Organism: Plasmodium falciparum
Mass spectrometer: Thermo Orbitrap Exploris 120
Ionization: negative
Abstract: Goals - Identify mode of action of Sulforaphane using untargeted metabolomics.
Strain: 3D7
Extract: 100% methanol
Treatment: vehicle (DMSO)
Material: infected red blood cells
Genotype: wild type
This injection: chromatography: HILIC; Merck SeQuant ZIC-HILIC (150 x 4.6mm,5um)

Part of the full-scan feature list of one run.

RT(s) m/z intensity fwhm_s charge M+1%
745 429.847 2.5e5 14 - -
745 648.774 2.2e5 11 - -
745 690.751 2.0e5 8 - -
745 882.684 1.9e5 7 - -
745 966.665 1.8e5 9 - -
745 829.701 1.1e5 13 - -
745 741.398 1.1e5 7 3 103
745 828.043 1.0e5 8 - -
745 902.678 9.9e4 5 - -
745 202.120 9.8e4 10 - -
745 125.899 7.7e4 32 - -
745 922.676 7.2e4 9 - -
745 876.695 7.2e4 7 - -
745 642.778 6.6e4 4 - -
746 194.906 5.1e5 11 - -
746 988.648 3.8e5 12 - -
746 747.740 3.5e5 17 - -
746 714.754 3.3e5 14 - -
746 608.790 2.8e5 16 - -
746 587.030 2.8e5 13 1 17
746 686.757 1.6e5 8 - -
746 735.409 1.6e5 11 - -
746 577.803 1.5e5 15 - -
746 757.400 1.4e5 8 - -
746 841.373 1.3e5 6 - -
746 770.731 1.3e5 12 - -
746 863.364 1.2e5 9 - -
746 806.053 1.1e5 7 - -
746 700.088 1.1e5 9 - -
746 935.666 9.8e4 14 - -
746 796.715 9.3e4 7 - -
746 556.310 9.1e4 5 - -
746 934.007 8.9e4 9 - -
746 871.692 8.7e4 8 - -
746 825.371 8.0e4 5 - -
746 812.041 7.6e4 5 - -
746 695.260 7.4e4 8 2 60
746 896.015 6.5e4 4 - -
747 449.843 4.8e5 15 - -
747 800.722 3.5e5 13 - -
